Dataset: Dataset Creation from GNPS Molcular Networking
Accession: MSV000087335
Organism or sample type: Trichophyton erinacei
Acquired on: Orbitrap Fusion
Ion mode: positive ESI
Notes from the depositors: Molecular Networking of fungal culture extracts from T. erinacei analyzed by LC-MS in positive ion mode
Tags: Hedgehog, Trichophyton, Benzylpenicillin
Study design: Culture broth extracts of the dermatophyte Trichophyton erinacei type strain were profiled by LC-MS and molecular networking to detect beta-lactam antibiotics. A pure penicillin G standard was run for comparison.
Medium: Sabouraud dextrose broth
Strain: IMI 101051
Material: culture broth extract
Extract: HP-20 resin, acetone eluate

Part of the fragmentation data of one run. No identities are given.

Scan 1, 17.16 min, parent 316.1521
#ProductMz	rel_int
91.0320	0.13
103.1020	0.22
131.0300	0.16
167.0521	0.22
168.0301	0.80
168.9851	0.26
180.0641	0.31
181.0601	0.17
208.1500	0.03
223.9951	0.04
225.0861	0.28
225.9541	0.04
270.1190	1.00
271.0190	0.36
280.0800	0.09
288.0961	0.24
289.1180	0.05
298.1591	0.09

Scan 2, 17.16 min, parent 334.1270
#ProductMz	rel_int
131.0820	0.03
168.1280	0.07
185.0841	0.07
260.2320	0.04
270.1871	0.05
288.1041	1.00
289.1521	0.22
306.1181	0.09
307.1041	0.03
316.0800	0.24
317.0700	0.06

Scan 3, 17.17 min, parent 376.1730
#ProductMz	rel_int
223.1961	0.05
261.0150	0.05
312.0561	0.09
316.1790	0.11
319.0881	0.05
321.1451	0.05
329.2471	0.05
330.1520	0.77
331.1151	0.27
332.1021	0.25
333.1790	0.14
346.1420	0.27
347.0751	0.15
348.1131	0.14
349.1360	0.17
357.0800	0.17
358.1041	1.00
359.1741	0.40

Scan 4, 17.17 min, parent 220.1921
#ProductMz	rel_int
72.0220	0.28
107.1020	0.29
110.1370	0.31
134.0810	0.35
146.9961	0.29
148.0230	1.00
149.1251	0.33
150.1330	0.82
160.0530	0.34
162.0620	0.27
164.0100	0.44
178.1420	0.53
179.0671	0.46
192.1671	0.82
193.0321	0.27
194.1101	0.24
202.1181	0.84
203.1210	0.60

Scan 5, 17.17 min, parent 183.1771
#ProductMz	rel_int
69.9990	0.04
127.0801	0.16
138.1501	1.00
139.1171	0.10
155.0721	1.00
155.9651	0.11

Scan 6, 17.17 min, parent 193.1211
#ProductMz	rel_int
70.0280	0.15
105.1351	0.34
107.0751	0.20
109.0380	0.04
121.1031	0.05
133.0771	0.18
135.1321	0.06
138.0551	0.06
148.0520	0.04
149.1420	0.04
150.0351	0.05
151.0121	0.09
152.0811	0.12
164.0101	0.07
165.0270	0.27
166.1130	0.30
175.1731	1.00
189.0480	0.05

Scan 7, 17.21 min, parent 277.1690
#ProductMz	rel_int
107.0830	0.09
176.0750	0.11
180.0180	0.09
207.9641	0.09
217.1630	0.09
218.0511	0.10
221.0921	0.13
231.1691	0.14
232.1070	0.29
234.1520	0.13
241.0771	0.12
246.8451	0.14
248.0441	0.41
249.1191	0.95
250.1490	0.49
258.1351	0.22
259.1761	1.00
259.9871	0.21

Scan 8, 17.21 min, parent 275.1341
#ProductMz	rel_int
149.0720	0.06
163.9301	0.04
170.9751	0.06
173.1591	0.06
175.9581	0.05
187.1240	0.06
191.0841	0.04
215.1621	0.07
220.0300	0.06
229.0840	0.10
233.1341	0.06
239.1441	0.13
247.1171	1.00
248.1201	0.33
257.1421	0.44
258.1121	0.08
260.1201	0.05
265.0781	0.07

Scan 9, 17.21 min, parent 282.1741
#ProductMz	rel_int
167.1311	0.30
168.1081	0.89
169.0661	0.39
170.0261	0.04
180.0601	0.58
181.0571	0.13
182.0721	0.29
183.0880	0.04
184.1591	0.09
194.1381	0.06
208.1621	0.06
226.1291	0.73
227.1191	0.11
236.1381	1.00
237.1240	0.22
254.1881	0.50
255.1251	0.13

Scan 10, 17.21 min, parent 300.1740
#ProductMz	rel_int
168.0721	0.06
185.0891	0.07
186.1041	0.05
198.1311	0.06
226.1361	0.05
236.1991	0.05
254.1581	1.00
255.0621	0.18
272.1790	0.05
282.1581	0.13
283.1171	0.03

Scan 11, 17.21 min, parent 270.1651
#ProductMz	rel_int
155.0581	0.22
156.0591	0.13
157.0571	0.04
168.0780	0.20
169.0830	0.05
196.1091	0.03
214.1271	0.47
215.0920	0.05
224.1631	1.00
225.1460	0.17
242.1191	0.05

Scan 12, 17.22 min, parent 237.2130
#ProductMz	rel_int
107.0951	0.03
109.1251	0.06
113.1150	0.04
125.1061	0.05
133.1521	0.03
137.1371	0.04
147.0961	0.12
149.1411	0.58
151.1261	0.07
177.1691	0.06
179.1411	0.09
181.1140	0.03
191.1591	0.08
201.2391	0.07
219.1721	1.00

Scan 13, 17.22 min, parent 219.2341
#ProductMz	rel_int
71.0321	0.27
105.0591	0.05
107.1161	0.08
113.1291	0.03
119.1271	0.04
127.1651	0.09
133.0990	0.04
145.1221	0.09
147.0921	0.80
148.1441	0.06
149.1221	1.00
150.1491	0.06
159.1431	0.04
161.0661	0.03
177.1830	0.03
191.1761	0.05
201.1951	0.22

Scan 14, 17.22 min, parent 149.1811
#ProductMz	rel_int
69.0690	0.03
79.0401	0.07
81.0221	0.33
83.0861	0.03
93.0291	1.00
107.0991	0.88
108.1251	0.04
121.1471	1.00
122.0331	0.03

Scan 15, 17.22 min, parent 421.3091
#ProductMz	rel_int
239.1931	0.10
253.0530	0.09
279.1320	0.08
281.2220	0.21
282.0741	0.08
323.1750	0.09
335.3361	0.31
339.1871	0.08
361.0431	0.10
365.2541	0.17
376.1471	0.14
379.2721	0.08
385.2301	0.09
391.2421	0.08
393.1480	0.16
394.0540	0.18
403.2691	1.00
404.2930	0.28

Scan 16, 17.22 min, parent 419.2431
#ProductMz	rel_int
273.2030	0.13
279.1561	0.13
289.2520	0.11
293.0670	0.14
295.2990	0.11
320.1031	0.13
321.2151	0.12
333.2001	0.14
363.2870	0.16
373.1561	0.23
374.1980	0.17
375.1341	0.12
376.1960	0.15
383.2170	0.13
391.1291	1.00
392.1411	0.34
401.2101	0.99
402.2661	0.60

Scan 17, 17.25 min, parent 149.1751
#ProductMz	rel_int
66.9740	0.03
79.0100	0.04
81.0611	0.26
93.0981	1.00
94.0591	0.05
107.1231	0.96
108.1100	0.03
121.0801	0.92
121.9921	0.05

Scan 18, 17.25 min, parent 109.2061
#ProductMz	rel_int
67.0411	1.00
68.0930	0.06
81.0401	0.35

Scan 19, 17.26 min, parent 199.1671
#ProductMz	rel_int
68.0400	0.04
86.0951	1.00
131.0741	0.03
136.1201	0.63
137.0850	0.03
143.1391	0.20
153.0721	0.51
154.1091	0.22
163.1511	0.11
171.1201	0.30
172.0570	0.04
181.1491	0.40
182.1361	0.05

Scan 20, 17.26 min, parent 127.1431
#ProductMz	rel_int
70.0151	0.12
82.0701	0.36
99.1041	1.00
100.1021	0.05

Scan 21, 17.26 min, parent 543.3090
#ProductMz	rel_int
233.1090	0.21
351.1840	0.20
369.1691	0.23
429.1360	0.61
430.0571	0.24
471.1471	0.42
485.2390	0.26
489.3000	0.95
496.2220	0.16
498.2031	0.24
507.3911	1.00
508.2341	0.19
514.2870	0.21
515.2100	0.31
516.2130	0.50
524.1371	0.30
525.2321	0.78
526.1581	0.51

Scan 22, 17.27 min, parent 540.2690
#ProductMz	rel_int
226.2351	0.05
252.1290	0.12
280.1271	0.19
330.1400	0.07
393.1080	0.04
415.2061	0.22
416.1700	0.09
427.1671	0.06
428.1140	0.04
443.1480	0.26
444.1571	0.09
495.1520	0.06
496.2141	0.09
497.2431	0.06
512.2730	1.00
513.2571	0.54
522.2030	0.28
523.1860	0.22

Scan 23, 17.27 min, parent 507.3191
#ProductMz	rel_int
211.1051	0.07
337.2331	0.04
435.2550	0.04
453.2780	0.17
471.3091	0.58
488.5531	0.06
489.3550	1.00
490.1121	0.09

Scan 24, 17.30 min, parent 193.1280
#ProductMz	rel_int
70.0321	0.28
87.0190	0.09
105.0481	0.36
106.9940	0.15
132.9931	0.14
135.1220	0.17
145.9671	0.08
148.1230	0.08
150.1120	0.15
151.8671	0.17
164.1460	0.20
165.0690	0.22
166.1231	1.00
174.0480	0.07
175.1391	0.79
175.9290	0.07
178.9920	0.09
188.0231	0.09

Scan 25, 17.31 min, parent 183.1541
#ProductMz	rel_int
86.0970	0.04
127.1350	0.14
138.1161	1.00
139.0900	0.05
155.1021	0.98
155.9751	0.09
166.0941	0.03

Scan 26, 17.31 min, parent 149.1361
#ProductMz	rel_int
67.0031	0.03
79.0370	0.05
81.0171	0.30
93.0241	1.00
104.9740	0.05
106.0240	0.12
107.0921	0.82
120.0901	0.05
121.1220	0.80
122.0121	0.04

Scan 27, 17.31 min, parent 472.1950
#ProductMz	rel_int
324.1301	0.07
398.1681	0.04
426.1951	0.10
444.1920	0.50
445.2111	0.16
453.2531	0.08
454.1840	1.00
455.1910	0.30

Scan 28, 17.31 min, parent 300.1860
#ProductMz	rel_int
145.0840	0.08
171.0381	0.26
183.0791	0.35
184.0921	0.07
201.9571	0.05
203.0220	0.07
215.0771	0.92
217.0911	0.44
218.0941	0.06
227.1411	0.10
229.0430	1.00
229.9371	0.11
239.1001	0.30
240.0591	0.07
242.1171	0.06
271.1501	0.08
283.1641	0.98
284.0091	0.15

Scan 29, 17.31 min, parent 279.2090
#ProductMz	rel_int
187.1621	1.00
188.1351	0.17
205.1090	0.13
261.1620	0.09

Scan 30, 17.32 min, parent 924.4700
#ProductMz	rel_int
488.1660	0.04
494.3401	0.03
573.4271	0.11
574.2610	0.03
601.2300	0.13
602.2730	0.03
613.4741	0.03
641.4120	0.23
642.3450	0.04
754.3890	0.33
755.2830	0.12
810.6940	0.03
811.3890	1.00
812.4460	0.22
896.4371	0.38
897.3831	0.09

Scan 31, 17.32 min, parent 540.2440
#ProductMz	rel_int
252.0711	0.08
280.1720	0.14
330.0481	0.05
393.2381	0.06
409.2361	0.05
415.2641	0.20
426.1520	0.05
427.1250	0.12
443.1900	0.19
493.1660	0.05
494.2250	0.09
495.2630	0.05
496.3411	0.06
511.2080	0.14
512.2751	1.00
513.1620	0.06
521.2671	0.20
522.3110	0.58

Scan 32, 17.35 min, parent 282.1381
#ProductMz	rel_int
167.0621	0.32
168.0481	0.30
169.0801	0.23
180.1140	0.63
181.0061	0.12
182.1161	0.42
183.2381	0.05
184.0600	0.05
194.1580	0.05
226.1171	1.00
227.0670	0.12
236.1571	0.79
237.1211	0.15
254.1731	0.34
255.1761	0.09

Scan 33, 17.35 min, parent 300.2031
#ProductMz	rel_int
168.0231	0.09
185.1161	0.08
186.0981	0.04
198.1051	0.10
226.2070	0.05
236.1081	0.04
254.1481	1.00
255.0991	0.19
272.1790	0.07
282.1640	0.15
283.1620	0.04

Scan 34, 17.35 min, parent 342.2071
#ProductMz	rel_int
209.0660	0.06
245.1361	0.08
265.0070	0.11
268.0321	0.04
270.0820	0.07
272.2251	0.09
278.0921	0.05
282.0701	0.11
296.1541	0.93
297.2330	0.20
298.1811	0.18
299.1080	0.06
300.1611	0.10
312.1761	0.24
313.1331	0.13
314.0930	0.15
324.1810	1.00
325.1360	0.33

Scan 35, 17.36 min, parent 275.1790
#ProductMz	rel_int
159.0220	0.09
161.0380	0.08
165.1110	0.09
176.1041	0.10
178.1050	0.08
185.1121	0.08
191.0351	0.14
217.1000	0.10
219.2330	0.14
221.1220	0.07
229.1950	0.09
230.0930	0.10
233.0800	0.08
239.1160	0.33
247.1451	1.00
248.1201	0.24
257.1590	0.67
258.0951	0.16

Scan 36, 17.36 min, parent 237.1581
#ProductMz	rel_int
95.0890	0.03
107.0941	0.03
109.1471	0.06
121.1580	0.04
125.1031	0.05
127.0770	0.04
133.0811	0.04
137.1190	0.04
147.1441	0.12
149.1491	0.62
151.1201	0.06
177.1581	0.05
179.1541	0.07
191.1631	0.07
201.1311	0.06
209.0740	0.04
218.1681	0.04
219.2201	1.00

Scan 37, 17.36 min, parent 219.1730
#ProductMz	rel_int
71.0071	0.28
107.1290	0.07
109.1160	0.05
113.0801	0.06
119.0300	0.03
121.0741	0.03
122.9920	0.07
127.0690	0.07
133.0580	0.05
145.1381	0.06
147.1231	0.75
149.1671	1.00
163.1381	0.05
177.1831	0.06
191.1130	0.06
201.1361	0.21

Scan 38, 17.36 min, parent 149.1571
#ProductMz	rel_int
79.0880	0.04
81.0470	0.19
93.1250	0.84
94.1251	0.08
107.0790	0.75
121.0801	1.00
122.0590	0.03

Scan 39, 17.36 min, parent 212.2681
#ProductMz	rel_int
68.9910	0.50
71.9941	1.00
82.9350	0.87
97.0310	0.68
156.0740	0.33
156.8890	0.57
168.8810	0.70
171.0240	0.84
185.1660	0.24
195.1230	0.35

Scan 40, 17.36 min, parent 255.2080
#ProductMz	rel_int
88.0930	0.03
149.0951	0.20
150.1470	0.04
188.0550	0.06
219.1220	0.25
237.1611	1.00
238.1191	0.11

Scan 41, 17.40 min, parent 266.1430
#ProductMz	rel_int
167.0761	0.04
195.0731	1.00
195.9850	0.13
213.0891	0.10
248.1320	0.22
249.1121	0.04

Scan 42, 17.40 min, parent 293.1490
#ProductMz	rel_int
151.1620	0.06
193.0730	0.05
216.0521	0.11
217.1751	0.06
237.2211	0.11
246.1570	0.08
247.0871	0.15
248.1260	0.08
249.1211	0.08
250.1411	0.06
251.0980	0.09
257.1471	0.11
263.9911	0.37
265.0131	0.58
266.1600	0.21
274.1311	0.25
275.2031	1.00
281.9471	0.07

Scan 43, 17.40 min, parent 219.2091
#ProductMz	rel_int
71.0061	0.30
107.0821	0.34
121.1591	0.37
123.0701	0.15
133.1181	0.35
137.1041	0.20
145.1551	0.23
147.0951	0.99
149.0931	1.00
159.0941	0.27
161.1611	0.24
163.1071	0.48
172.0501	0.43
177.1081	0.43
190.1801	0.45
191.1791	0.70
192.0731	0.21
201.1691	0.74

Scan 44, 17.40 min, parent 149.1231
#ProductMz	rel_int
78.9610	0.05
81.0310	0.19
93.0711	0.66
106.0261	0.03
107.1181	0.58
121.1251	1.00

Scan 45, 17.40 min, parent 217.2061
#ProductMz	rel_int
125.1481	0.11
144.0400	0.14
145.0890	0.10
147.1311	0.26
149.1061	0.84
150.1150	0.11
157.0830	0.25
162.1351	0.18
164.1150	0.10
171.1381	0.64
172.1181	1.00
173.0641	0.40
175.0541	0.97
176.0101	0.13
189.1651	0.93
190.1351	0.60
199.1561	0.85
200.0911	0.41

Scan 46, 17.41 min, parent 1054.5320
#ProductMz	rel_int
743.3670	0.05
753.3361	0.06
771.3600	0.12
839.3801	0.06
856.4320	0.05
866.4641	0.09
884.4060	0.20
885.4000	0.07
923.4561	0.15
924.4350	0.07
941.4431	0.24
942.4431	0.09
952.4570	0.05
1009.5101	0.05
1026.4900	0.50
1027.5410	0.19
1036.5040	1.00
1037.4690	0.44

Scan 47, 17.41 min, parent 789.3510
#ProductMz	rel_int
318.1260	0.04
431.2331	0.06
488.2631	0.11
573.3361	0.38
574.3470	0.09
583.3051	0.07
601.3041	1.00
602.3200	0.24
771.3450	0.03

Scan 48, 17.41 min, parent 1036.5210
#ProductMz	rel_int
476.2901	0.22
589.3000	0.14
708.3580	0.13
718.3931	0.13
719.3680	0.20
753.3851	0.21
849.4880	0.12
866.4111	0.34
889.4340	0.13
894.4271	0.12
923.4230	1.00
924.3820	0.47
951.4930	0.17
1007.5861	0.22
1008.5170	1.00
1009.5511	0.52
1018.4951	0.84
1019.5461	0.46

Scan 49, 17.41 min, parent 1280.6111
#ProductMz	rel_int
573.1971	0.10
680.3221	0.15
681.2861	0.10
827.6301	0.15
884.4081	0.13
979.5740	0.10
997.5961	0.18
998.4631	0.09
1092.4880	0.14
1110.4380	0.23
1111.3380	0.11
1167.3160	0.23
1168.6011	0.12
1235.5930	0.08
1252.5811	0.74
1253.5780	0.43
1262.5410	1.00
1263.4861	0.30

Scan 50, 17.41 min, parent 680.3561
#ProductMz	rel_int
283.9730	0.05
407.1410	0.03
437.2370	0.04
463.2680	0.06
492.2521	0.07
493.1150	0.03
510.2700	0.08
520.2710	0.10
521.1810	0.04
567.1650	0.13
605.3740	0.14
609.3340	0.08
651.5171	0.04
652.4211	0.40
653.2761	0.08
662.3101	1.00
663.3130	0.36
666.6780	0.04

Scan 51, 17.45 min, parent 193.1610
#ProductMz	rel_int
68.9601	0.06
69.9480	0.09
82.9930	0.08
105.0570	0.11
122.1370	0.06
133.0321	0.14
136.1120	0.07
138.0971	0.07
150.1140	0.06
150.9370	0.05
152.0500	0.09
162.9480	0.05
163.9910	0.11
165.0390	0.16
166.1060	0.44
175.1561	1.00
175.8760	0.16
189.0110	0.06

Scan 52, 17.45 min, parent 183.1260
#ProductMz	rel_int
127.0340	0.17
155.1631	1.00
156.1451	0.08

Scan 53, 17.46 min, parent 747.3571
#ProductMz	rel_int
436.3011	0.10
478.2121	0.07
549.2600	0.11
560.2531	0.12
577.2191	0.35
578.1350	0.08
606.2571	0.08
634.2341	1.00
635.2390	0.28
650.2801	0.17
662.3030	0.10
678.2930	0.40
679.3130	0.10
719.4301	0.37
720.3041	0.11
728.4670	0.07
729.4031	0.15
730.2460	0.19

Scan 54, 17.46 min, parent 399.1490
#ProductMz	rel_int
143.1251	0.21
171.1091	0.59
228.9431	0.11
238.2091	0.04
256.0970	0.21
257.1830	0.04
284.0951	1.00
285.0181	0.10
286.1141	0.53
286.9001	0.08
327.2121	0.08
353.2050	0.06
371.2711	0.52
381.1301	0.08

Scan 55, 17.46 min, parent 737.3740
#ProductMz	rel_int
399.1781	0.15
467.2061	1.00
468.2350	0.37
482.2201	0.14
550.3010	0.38
564.3410	0.14
623.1360	0.30
624.3821	0.19
634.2610	0.13
635.3070	0.50
636.2090	0.12
652.2471	0.64
653.2211	0.36
663.2930	0.74
664.3481	0.34
719.3521	0.23
720.3070	0.37
721.3180	0.17

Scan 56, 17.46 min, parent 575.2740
#ProductMz	rel_int
251.2291	0.10
269.1571	0.06
309.1050	0.10
325.1411	0.29
326.0881	0.07
343.1770	0.11
443.1671	0.20
444.1530	0.09
457.2251	0.10
499.2130	0.21
501.2210	0.08
513.2410	0.08
517.1960	0.23
531.3541	0.10
546.2090	0.09
556.2411	0.15
557.2551	1.00
558.2620	0.30

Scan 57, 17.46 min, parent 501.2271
#ProductMz	rel_int
157.1470	0.03
233.0520	0.12
251.1941	0.99
252.2091	0.05
269.1391	0.08
270.0891	0.04
309.1351	1.00
310.1701	0.05
327.1550	0.23
367.0670	0.05
385.2590	0.10
399.0700	0.04
425.2180	0.52
443.1771	0.24
457.3011	0.14

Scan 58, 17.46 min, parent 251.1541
#ProductMz	rel_int
81.0661	0.10
85.0681	0.10
86.9750	0.04
99.1201	0.42
115.1050	0.06
117.0541	0.09
127.1460	0.07
135.0411	0.04
141.1030	0.05
143.1461	0.40
145.0401	0.09
155.0581	0.13
157.1211	0.76
175.1681	0.64
193.1751	0.10
215.1611	0.06
233.1311	1.00
233.9051	0.05

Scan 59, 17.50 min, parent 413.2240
#ProductMz	rel_int
208.1900	0.04
209.1891	0.04
226.1450	0.05
254.1221	0.08
255.1381	0.09
271.1081	0.05
299.1251	0.36
300.0510	0.13
339.1960	0.13
341.1551	0.04
342.1460	0.04
357.1381	0.05
367.1821	0.25
368.1701	0.04
385.2291	1.00
386.1430	0.16
395.2521	0.09
396.2151	0.03

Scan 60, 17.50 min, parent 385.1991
#ProductMz	rel_int
190.1801	0.17
200.1641	0.22
208.2301	0.26
209.0731	0.15
226.1240	0.35
227.2571	0.17
244.1881	0.21
254.1411	0.96
255.1401	0.55
271.1390	0.17
272.1930	0.18
295.1241	0.17
339.2061	0.42
341.2570	0.28
342.2381	0.64
349.1211	0.22
367.2420	1.00
368.2791	0.20

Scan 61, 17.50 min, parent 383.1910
#ProductMz	rel_int
119.0491	0.32
255.1611	0.13
258.2001	0.16
271.1870	0.28
309.1051	0.13
322.1011	0.12
322.9481	0.18
336.1931	0.16
337.1250	0.39
338.2480	0.26
339.0701	0.12
340.1530	0.19
354.1400	0.24
355.1651	0.46
356.1860	0.34
364.1330	0.87
365.1640	0.61
366.1421	1.00

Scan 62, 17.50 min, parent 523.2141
#ProductMz	rel_int
212.8971	0.04
255.1391	0.76
256.0941	0.20
273.1320	1.00
274.0790	0.21
291.0060	0.04
432.0040	0.05
465.2520	0.04
476.3360	0.03
477.1410	0.06
496.3531	0.06
505.3381	0.11

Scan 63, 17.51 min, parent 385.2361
#ProductMz	rel_int
190.0611	0.14
200.1840	0.16
208.1341	0.41
226.1481	0.45
244.1641	0.25
251.1781	0.17
254.1071	1.00
255.1221	0.18
270.1880	0.20
272.1811	0.15
339.2121	0.43
340.1701	0.14
341.2711	0.42
342.1811	0.91
343.2010	0.21
349.2071	0.26
367.2151	0.81
368.1951	0.29

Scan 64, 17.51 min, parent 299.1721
#ProductMz	rel_int
186.0711	0.03
191.1201	0.20
192.0450	0.03
209.1971	0.22
239.1441	0.06
243.1771	0.04
254.1641	0.10
271.1871	1.00
272.1201	0.27
281.1320	0.05

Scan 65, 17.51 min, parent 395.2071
#ProductMz	rel_int
248.2391	0.10
277.2251	0.11
279.1241	0.17
281.1790	0.26
282.1360	0.09
309.0451	0.29
348.2661	0.22
349.2361	0.32
350.1130	0.28
351.1571	0.13
358.1710	0.11
359.3181	0.16
366.2050	0.26
367.2111	0.61
368.0511	0.22
376.2691	0.66
377.1760	1.00
378.1811	0.57

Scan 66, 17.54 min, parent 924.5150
#ProductMz	rel_int
488.2101	0.04
573.3190	0.12
601.3011	0.20
613.3121	0.05
641.3381	0.15
754.3911	0.34
755.3850	0.06
811.4070	1.00
812.4390	0.17
896.4500	0.41
897.5000	0.10

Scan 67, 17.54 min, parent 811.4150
#ProductMz	rel_int
324.2660	0.22
460.2001	0.29
461.2451	0.08
470.1920	0.12
488.2301	0.88
489.2061	0.21
494.2811	0.29
601.2681	0.07
613.3011	0.56
614.3290	0.21
641.3181	0.83
642.3051	0.27
698.2971	0.11
726.3240	0.10
754.3871	1.00
755.3661	0.41
783.3851	0.12
793.4131	0.09

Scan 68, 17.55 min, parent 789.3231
#ProductMz	rel_int
318.1041	0.04
431.1901	0.07
488.2191	0.09
489.2050	0.05
556.2150	0.03
573.2870	0.50
574.2521	0.16
583.3110	0.07
601.2701	1.00
602.2841	0.26

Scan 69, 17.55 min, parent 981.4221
#ProductMz	rel_int
482.1831	0.15
595.2581	0.26
641.2720	0.20
652.3331	0.23
680.3431	0.23
697.3240	0.39
698.3160	0.46
765.3281	1.00
766.3210	0.36
793.3100	0.15
811.3710	0.70
812.3060	0.37
906.3401	0.17
907.4211	0.15
924.4020	0.79
925.4180	0.45
963.3981	0.30
964.4150	0.19

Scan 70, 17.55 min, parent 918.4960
#ProductMz	rel_int
488.2510	0.06
595.2581	0.32
596.2371	0.14
635.2791	0.33
636.3420	0.16
708.4400	0.17
709.3381	0.07
748.3980	0.61
749.3610	0.30
765.3680	0.32
766.4020	0.12
791.3370	0.19
805.3860	1.00
806.3691	0.49
833.3740	0.58
834.3450	0.36
900.4191	0.09
901.4991	0.07

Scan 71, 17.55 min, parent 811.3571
#ProductMz	rel_int
425.2940	0.11
482.2561	0.16
494.1620	0.17
510.1911	0.11
527.2900	0.14
528.1960	0.13
595.2731	0.94
596.1461	0.28
641.2781	0.53
642.2801	0.20
698.2930	0.68
699.4330	0.29
708.2961	0.12
736.2980	0.22
754.3071	1.00
755.3171	0.45
793.3231	0.51
794.2501	0.18

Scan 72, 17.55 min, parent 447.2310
#ProductMz	rel_int
288.1100	0.06
289.1731	0.16
299.1631	0.18
333.1740	0.18
334.1801	0.10
335.2791	0.22
336.2841	0.08
373.2231	0.14
375.2041	0.05
401.1711	0.34
402.0941	0.08
410.2650	0.30
411.2010	0.14
419.2480	1.00
420.1810	0.26
428.2541	0.53
429.2130	0.36
430.1960	0.06

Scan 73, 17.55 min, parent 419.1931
#ProductMz	rel_int
190.1290	0.16
208.1661	0.20
234.1031	0.14
254.1351	0.69
261.0820	0.14
270.1131	0.21
288.0900	0.28
289.0961	0.34
290.0921	0.16
333.0161	0.15
373.2641	0.16
375.1981	0.37
376.1790	0.26
377.1951	0.20
383.2530	0.31
391.1040	0.13
401.2171	1.00
402.2461	0.28

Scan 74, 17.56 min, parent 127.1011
#ProductMz	rel_int
70.0401	0.16
82.0451	0.41
99.1021	1.00
